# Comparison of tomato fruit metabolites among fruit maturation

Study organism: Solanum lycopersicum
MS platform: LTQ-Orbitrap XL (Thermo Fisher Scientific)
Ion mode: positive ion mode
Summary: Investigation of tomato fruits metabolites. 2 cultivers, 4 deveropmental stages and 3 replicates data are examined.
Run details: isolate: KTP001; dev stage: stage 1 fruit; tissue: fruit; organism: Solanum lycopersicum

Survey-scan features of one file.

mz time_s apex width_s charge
577.943 1120 3.4e4 15 -
578.023 1120 2.9e4 15 -
327.053 1122 4.8e4 13 -
517.276 1128 3.4e4 9 -
199.180 1129 7.2e4 109 -
320.185 1129 4.0e4 11 -
238.191 1129 4.0e4 15 -
318.227 1131 4.0e4 283 -
306.191 1133 5.4e4 216 -
199.205 1135 6.0e4 11 -
303.090 1135 4.0e4 13 -
577.810 1135 3.0e4 32 -
235.185 1137 6.6e4 9 -
577.978 1137 3.7e4 26 -
610.395 1139 8.2e4 9 1
325.113 1139 4.8e4 13 -
327.047 1139 4.5e4 11 -
1066.544 1139 3.0e4 11 -
556.304 1139 2.9e4 7 -
814.459 1141 9.0e4 11 1
295.102 1141 7.5e4 11 -
644.320 1141 6.5e4 9 2
542.288 1141 4.2e4 7 2
457.155 1141 3.9e4 11 -
577.890 1141 3.2e4 17 -
578.092 1141 3.2e4 23 -
199.206 1143 4.5e4 11 -
577.707 1150 3.5e4 15 -
577.678 1150 3.3e4 15 -
302.233 1150 3.0e4 13 -
598.250 1152 3.2e4 13 -
577.689 1154 3.3e4 17 -
327.045 1156 6.1e4 15 -
327.032 1158 5.7e4 36 -
790.459 1158 3.5e4 11 -
577.915 1159 3.0e4 13 -
577.938 1159 3.0e4 13 -
538.228 1161 8.5e4 11 1
503.191 1161 6.8e4 11 1
199.200 1161 6.4e4 17 -
577.849 1161 4.1e4 21 -
492.244 1163 8.2e4 11 -
595.166 1163 7.3e4 11 1
121.122 1163 4.5e4 79 -
199.180 1165 7.5e4 76 -
578.088 1167 4.4e4 8 -
577.968 1169 4.3e4 17 -
578.019 1169 3.2e4 25 -
273.170 1171 3.0e4 58 -
199.202 1173 6.5e4 32 -
327.028 1173 5.0e4 17 -
578.097 1175 3.0e4 28 -
387.165 1182 3.2e4 9 -
404.191 1182 3.1e4 9 -
578.429 1182 3.1e4 17 -
282.218 1184 5.7e4 11 -
225.112 1184 4.6e4 17 -
578.252 1184 2.9e4 42 -
327.048 1188 6.3e4 34 -
578.208 1188 3.0e4 19 -
594.400 1190 6.6e4 11 1
327.059 1190 5.1e4 19 -
1050.548 1190 3.1e4 8 1
295.102 1190 2.9e4 13 -
235.185 1192 4.3e4 28 -
677.282 1201 5.9e4 11 1
577.987 1201 3.3e4 40 -
695.293 1203 8.2e4 11 1
841.350 1203 7.8e4 11 1
577.976 1203 4.8e4 17 -
577.943 1205 3.4e4 11 -
610.395 1207 4.0e4 9 1
577.962 1207 3.6e4 23 -
814.458 1207 3.0e4 9 -
327.057 1209 4.8e4 17 -
578.085 1209 3.2e4 30 -
578.061 1209 2.9e4 23 -
151.097 1220 4.1e4 19 -
457.207 1222 1.2e5 11 1
577.834 1224 3.2e4 19 -
253.143 1224 3.0e4 85 -
330.134 1226 1.3e5 13 1
199.202 1226 6.1e4 47 -
235.177 1226 4.6e4 19 -
260.222 1226 3.6e4 11 -
235.175 1227 4.4e4 13 -
577.860 1229 3.0e4 59 -
577.909 1233 4.5e4 30 -
577.728 1235 2.9e4 15 -
199.197 1239 5.7e4 23 -
327.063 1239 4.8e4 19 -
592.384 1241 5.6e4 11 1
577.952 1241 4.2e4 11 -
538.218 1243 7.6e4 11 1
235.175 1243 3.3e4 23 -
314.139 1244 1.3e5 11 1
199.180 1244 6.7e4 9 -
517.134 1244 3.2e4 13 -
577.879 1246 3.2e4 26 -
812.443 1250 4.5e4 11 -
577.806 1252 3.0e4 40 -
577.710 1252 2.9e4 28 -
237.187 1254 4.2e4 113 -
209.154 1258 5.7e4 13 -
577.994 1258 4.2e4 17 -
949.261 1258 3.7e4 11 -
327.057 1260 5.0e4 21 -
592.384 1265 4.5e4 11 -
388.175 1265 4.4e4 9 -
578.108 1265 3.0e4 8 -
198.149 1267 4.2e4 15 -
578.024 1267 3.8e4 21 -
578.170 1269 3.5e4 9 -
109.065 1271 3.7e4 54 -
916.490 1275 8.9e4 13 1
327.057 1275 6.7e4 9 -
577.934 1275 4.3e4 11 -
653.325 1277 9.2e4 9 2
832.469 1277 8.8e4 11 1
634.395 1277 4.8e4 9 1
378.730 1278 4.2e4 13 -
818.412 1278 3.9e4 27 -
756.453 1278 3.8e4 11 -
578.138 1278 3.4e4 9 -
130.526 1278 3.3e4 40 -
163.060 1280 2.0e5 23 -
525.286 1280 8.2e4 9 2
487.166 1280 6.3e4 23 1
414.337 1280 4.3e4 10 -
190.063 1280 3.5e4 35 -
190.053 1280 3.5e4 34 -
578.201 1280 3.4e4 7 -
190.047 1280 3.3e4 34 -
116.728 1280 3.2e4 7 -
578.211 1280 3.2e4 20 -
488.759 1280 3.1e4 9 -
578.071 1280 3.1e4 27 -
1108.553 1280 3.0e4 13 -
576.389 1282 2.1e5 10 1
127.039 1282 1.7e5 201 -
1270.607 1282 1.5e5 10 1
259.081 1282 1.1e5 14 -
436.856 1282 7.1e4 12 -
199.199 1282 6.8e4 20 -
327.053 1282 6.6e4 9 -
115.039 1282 6.5e4 21 -
241.071 1282 6.3e4 21 -
539.301 1282 5.9e4 12 2
473.754 1282 4.7e4 7 -
619.208 1282 4.6e4 20 1
635.807 1282 4.4e4 10 2
547.299 1282 3.6e4 25 -
190.059 1282 3.6e4 34 -
662.766 1282 3.5e4 12 2
578.290 1282 3.3e4 9 -
888.496 1282 3.3e4 7 -
578.158 1282 3.3e4 31 -
190.049 1282 2.9e4 50 -
474.233 1284 1.1e5 14 1
191.143 1284 8.3e4 12 -
554.780 1284 6.2e4 9 2
646.798 1284 4.3e4 12 2
442.180 1284 4.1e4 9 -
190.057 1284 3.5e4 46 -
190.057 1284 3.1e4 221 -
502.265 1284 3.1e4 22 -
190.081 1284 2.9e4 36 -
421.186 1285 6.2e4 9 -
578.124 1285 3.6e4 14 -
431.530 1285 3.0e4 9 -
209.154 1287 5.2e4 21 -
312.998 1287 3.4e4 25 -
810.917 1289 2.0e5 25 1
199.180 1289 7.9e4 44 -
199.195 1289 7.1e4 9 -
344.149 1289 4.1e4 7 -
201.008 1289 3.3e4 146 -
811.418 1291 6.8e4 31 -
412.215 1291 5.2e4 16 -
578.013 1291 4.7e4 27 -
578.055 1291 4.3e4 25 -
363.725 1291 4.1e4 9 -
327.048 1291 3.8e4 11 -
578.002 1291 3.4e4 31 -
236.178 1291 3.3e4 76 -
548.307 1293 1.8e5 15 2
1068.559 1293 1.3e5 11 1
444.751 1293 7.0e4 11 -
525.778 1293 5.2e4 21 -
577.989 1293 3.8e4 17 -
190.061 1293 3.3e4 55 -
374.217 1293 3.1e4 33 -
190.039 1293 2.9e4 34 -
612.411 1294 1.2e5 13 1
543.296 1294 8.4e4 13 2
450.358 1294 6.7e4 11 -
199.196 1294 6.3e4 20 -
536.768 1294 3.9e4 11 -
459.756 1294 3.4e4 20 -
577.913 1296 3.2e4 16 -
235.184 1298 7.7e4 15 -
199.198 1300 6.6e4 27 -
327.075 1300 5.4e4 13 -
235.176 1300 5.4e4 32 -
577.875 1300 5.3e4 7 -
212.092 1300 4.3e4 79 -
235.186 1300 3.8e4 20 -
498.254 1300 3.8e4 7 -
577.952 1300 2.9e4 16 -
327.079 1302 6.2e4 15 -
577.745 1302 4.3e4 17 -
889.240 1309 1.0e5 11 1
677.282 1309 3.3e4 11 -
459.222 1313 7.8e4 12 -
376.046 1313 3.2e4 8 -
578.152 1314 3.2e4 17 -
327.065 1316 6.1e4 10 -
818.413 1317 4.4e4 18 2
310.201 1317 3.1e4 13 -
468.270 1319 1.8e5 13 2
482.285 1319 1.2e5 13 2
247.133 1319 9.6e4 15 -
756.453 1319 8.6e4 13 1
265.143 1319 6.7e4 15 -
470.747 1319 5.5e4 15 -
332.280 1319 4.1e4 11 -
577.878 1319 3.6e4 15 -
163.060 1320 2.0e5 15 -
102.279 1320 5.2e4 11 -
190.053 1322 3.4e4 65 -
110.060 1322 3.2e4 47 -
577.729 1322 3.2e4 31 3
151.035 1323 3.3e4 31 -
537.233 1326 2.9e4 8 -
327.082 1327 4.4e4 11 -
577.937 1327 3.5e4 38 -
577.861 1327 2.9e4 14 -
327.070 1329 4.5e4 20 -
1050.548 1331 2.0e5 14 1
534.291 1331 2.0e5 12 2
327.075 1331 5.8e4 9 -
577.791 1331 4.9e4 15 -
577.656 1331 3.4e4 11 -
577.678 1331 3.0e4 13 -
967.308 1331 2.9e4 8 -
235.186 1332 4.3e4 21 -
284.128 1334 1.6e5 12 1
548.307 1334 9.2e4 12 2
542.288 1338 1.8e5 11 2
448.342 1338 1.2e5 11 1
457.155 1338 1.1e5 20 1
199.198 1338 5.6e4 19 -
1066.543 1338 3.5e4 10 1
577.970 1338 2.9e4 9 -
670.416 1340 4.2e4 9 -
572.299 1340 3.7e4 9 -
578.035 1340 2.9e4 15 -
679.297 1342 1.4e5 11 1
327.061 1342 6.1e4 15 -
288.253 1344 3.5e4 21 -
781.329 1345 1.2e5 15 1
650.390 1345 4.6e4 11 -
519.222 1345 3.5e4 9 -
577.983 1345 3.1e4 15 -
577.827 1345 2.9e4 23 -
327.051 1347 4.8e4 17 -
888.495 1347 3.1e4 15 -
652.406 1353 5.9e4 25 1
327.056 1355 5.6e4 13 -
110.020 1355 3.2e4 8 -
199.199 1357 6.7e4 17 -
578.142 1357 3.3e4 17 -
578.200 1357 3.1e4 15 -
334.222 1361 4.9e4 182 -
578.046 1364 4.3e4 28 -
578.249 1364 3.4e4 17 -
235.176 1366 4.7e4 27 -
199.194 1366 3.4e4 24 -
199.180 1368 7.5e4 130 -
577.999 1368 3.2e4 18 -
327.056 1375 3.7e4 15 -
316.212 1375 3.5e4 145 -
327.060 1377 4.3e4 28 -
951.480 1379 5.7e4 8 1
946.501 1379 4.7e4 8 -
392.727 1379 4.5e4 11 -
818.413 1379 4.3e4 13 2
577.796 1379 3.6e4 20 -
810.917 1380 1.9e5 41 -
473.754 1380 1.5e5 9 2
259.081 1380 1.1e5 11 1
241.071 1380 9.8e4 8 -
407.733 1380 8.2e4 9 2
814.459 1380 7.6e4 9 1
554.780 1380 7.3e4 8 2
487.166 1380 6.8e4 11 -
565.771 1380 5.8e4 10 2
123.173 1380 5.7e4 9 -
115.039 1380 5.4e4 9 -
326.706 1380 5.4e4 8 -
619.208 1380 4.2e4 8 -
190.062 1380 3.1e4 20 -
576.301 1382 4.0e4 11 -
488.759 1382 3.7e4 13 -
577.850 1382 3.2e4 26 -
199.202 1383 7.3e4 20 -
889.240 1383 3.7e4 8 -
327.050 1383 3.2e4 13 -
578.029 1385 4.0e4 21 -
578.138 1385 3.3e4 17 -
190.051 1385 2.9e4 60 -
577.964 1385 2.9e4 29 -
235.185 1386 6.2e4 30 -
577.905 1386 3.3e4 32 -
130.008 1386 3.1e4 20 -
327.076 1388 4.1e4 11 -
519.222 1388 3.7e4 9 -
578.089 1388 3.4e4 16 -
578.188 1388 3.0e4 15 -
327.082 1390 4.0e4 13 -
634.395 1390 3.8e4 10 -
577.931 1394 3.4e4 21 -
526.293 1398 5.3e4 11 2
577.872 1398 3.7e4 41 -
416.352 1400 4.8e4 11 -
1034.553 1400 3.0e4 9 1
327.053 1407 4.5e4 19 -
578.211 1407 3.7e4 8 -
923.282 1409 6.1e4 13 1
199.202 1411 5.8e4 21 -
327.066 1411 5.6e4 15 -
578.174 1411 3.7e4 8 -
578.296 1411 3.0e4 19 -
327.062 1415 4.5e4 11 -
578.268 1415 4.2e4 6 1
392.264 1415 3.7e4 34 -
325.113 1417 2.0e5 9 1
457.155 1417 1.9e5 9 1
569.312 1417 6.4e4 9 2
1110.569 1419 6.8e4 11 1
937.500 1420 3.1e4 9 -
199.204 1422 7.0e4 49 -
1046.553 1422 5.3e4 11 1
578.131 1422 4.8e4 32 -
590.405 1424 7.2e4 11 1
327.057 1424 5.5e4 23 -
638.281 1424 4.9e4 11 1
327.071 1426 5.8e4 9 -
577.917 1426 3.9e4 11 3
235.175 1426 3.9e4 38 -
578.184 1430 3.5e4 49 -
388.175 1432 8.7e4 11 -
290.211 1432 6.2e4 10 -
235.184 1432 6.1e4 19 -
272.201 1432 5.3e4 13 -
327.048 1432 4.5e4 19 -
577.818 1432 4.3e4 15 -
327.039 1437 3.7e4 13 -
578.228 1437 3.3e4 23 -
344.149 1439 2.1e5 13 1
605.293 1439 3.9e4 11 -
578.117 1439 3.2e4 26 -
348.238 1439 3.2e4 151 -
578.149 1439 3.2e4 23 -
466.265 1443 3.8e4 15 -
577.969 1443 3.3e4 15 -
578.020 1443 3.0e4 15 -
199.206 1445 6.7e4 9 -
578.098 1445 3.2e4 49 -
578.243 1449 2.9e4 15 -
327.054 1452 5.3e4 13 -
327.059 1458 3.5e4 17 -
177.034 1460 3.0e4 109 -
578.081 1462 2.9e4 26 -
331.205 1464 3.2e4 11 -
577.985 1468 4.0e4 9 -
659.271 1469 7.7e4 11 1
327.076 1473 5.0e4 22 -
235.175 1481 3.7e4 51 -
199.204 1486 6.6e4 28 -
327.060 1486 6.0e4 13 -
278.160 1486 3.0e4 11 -
327.076 1488 5.0e4 9 -
295.102 1490 1.9e5 13 1
554.288 1490 1.1e5 11 2
472.342 1490 7.3e4 11 -
577.929 1490 5.0e4 26 -
473.345 1490 4.1e4 11 -
577.881 1490 3.1e4 25 -
588.265 1492 5.6e4 13 -
568.304 1492 3.7e4 11 2
652.406 1494 4.5e4 10 -
827.261 1494 3.6e4 10 -
235.169 1496 2.9e4 30 -
327.047 1498 4.6e4 10 -
327.053 1498 4.1e4 11 -
577.848 1498 3.0e4 11 -
577.802 1498 2.9e4 25 -
235.187 1503 3.8e4 21 -
179.107 1503 3.7e4 54 -
